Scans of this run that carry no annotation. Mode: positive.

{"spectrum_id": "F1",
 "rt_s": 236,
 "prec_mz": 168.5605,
 "peaks": [[84.9617, 3], [105.0106, 4], [105.0339, 100], [111.0797, 5], [112.9946, 3], [131.0018, 4], [133.0147, 5], [148.9921, 4], [151.0202, 7], [157.0523, 19], [160.9908, 4], [165.0440, 4], [166.0561, 18]]}

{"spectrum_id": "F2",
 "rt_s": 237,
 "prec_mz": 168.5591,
 "peaks": [[82.9806, 6], [95.0487, 5], [105.0325, 100], [115.0056, 7], [116.9720, 12], [123.1149, 5], [126.0507, 5], [133.0141, 15], [140.9625, 5], [151.0270, 16], [157.0519, 27], [160.9230, 8], [166.0193, 7], [166.0537, 49]]}

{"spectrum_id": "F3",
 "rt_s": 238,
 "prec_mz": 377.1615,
 "peaks": [[105.0334, 3], [160.9905, 4], [179.0031, 5], [197.0117, 11], [197.0849, 5], [206.0873, 2], [215.0225, 9], [258.1014, 100], [259.1043, 6], [295.0837, 8], [313.0960, 3]]}

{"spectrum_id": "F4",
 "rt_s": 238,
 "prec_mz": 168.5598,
 "peaks": [[77.0389, 4], [100.9662, 3], [105.0332, 100], [106.0381, 9], [111.0827, 6], [112.9858, 4], [117.0485, 5], [121.1045, 4], [133.0125, 7], [146.9778, 4], [148.0456, 10], [151.0256, 12], [157.0497, 31], [166.0574, 59]]}

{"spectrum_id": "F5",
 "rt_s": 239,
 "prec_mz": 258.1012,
 "peaks": [[105.0325, 16], [117.0902, 8], [145.0685, 6], [160.9905, 12], [163.0750, 19], [164.0794, 15], [179.0022, 12], [191.0601, 4], [197.0118, 27], [197.0830, 30], [206.0881, 16], [209.0683, 8], [215.0229, 40], [258.1019, 100]]}

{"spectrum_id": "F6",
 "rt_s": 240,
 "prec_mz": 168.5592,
 "peaks": [[105.0335, 100], [106.0367, 15], [109.0644, 4], [112.9859, 5], [129.0243, 4], [133.0210, 5], [146.9948, 3], [151.0445, 4], [151.1110, 5], [154.0645, 5], [157.0531, 33], [166.0556, 44], [166.9872, 6], [167.0579, 5]]}

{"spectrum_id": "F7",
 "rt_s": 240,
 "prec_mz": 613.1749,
 "peaks": [[151.0392, 13], [172.9503, 9], [179.0018, 9], [180.1024, 71], [181.1028, 20], [261.1118, 14], [271.0275, 23], [289.0447, 9], [305.1896, 28], [375.0532, 100], [375.1759, 14], [379.0487, 8], [393.0598, 76], [394.0641, 17]]}

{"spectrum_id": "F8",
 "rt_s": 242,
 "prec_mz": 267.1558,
 "peaks": [[105.0331, 5], [106.0357, 3], [150.9847, 4], [156.9873, 3], [172.9496, 3], [187.0597, 3], [193.1283, 4], [208.0301, 3], [221.0125, 3], [242.1458, 4], [247.0910, 3], [251.0776, 3], [256.9274, 4], [267.1567, 100]]}

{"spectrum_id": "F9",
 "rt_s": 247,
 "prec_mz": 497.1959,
 "peaks": [[117.0712, 4], [137.0543, 3], [259.0601, 3], [259.0936, 55], [260.0957, 5], [261.1094, 100], [262.1122, 12], [317.1349, 3], [319.1061, 3], [377.1571, 8], [437.1776, 10], [438.1741, 3], [495.2317, 3], [497.1999, 36]]}

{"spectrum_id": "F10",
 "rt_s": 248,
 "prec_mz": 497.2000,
 "peaks": [[259.0365, 4], [259.0942, 100], [260.0974, 12], [261.1091, 55], [262.1118, 4], [437.1797, 2], [497.2010, 13]]}

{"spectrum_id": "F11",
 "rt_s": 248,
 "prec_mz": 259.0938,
 "peaks": [[258.1061, 1], [259.0939, 100]]}

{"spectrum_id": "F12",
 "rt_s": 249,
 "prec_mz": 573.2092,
 "peaks": [[87.0212, 2], [259.0934, 37], [260.1018, 3], [261.1091, 43], [262.1149, 6], [337.1051, 100], [338.1113, 11], [365.1375, 12], [366.1375, 3], [400.0681, 3], [571.3354, 2]]}

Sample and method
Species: Homo sapiens
Instrument: maXis
Preparation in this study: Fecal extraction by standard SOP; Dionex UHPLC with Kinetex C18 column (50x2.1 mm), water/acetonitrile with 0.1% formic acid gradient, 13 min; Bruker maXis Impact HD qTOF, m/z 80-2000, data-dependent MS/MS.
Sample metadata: material: feces
Data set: Danone fermentation study
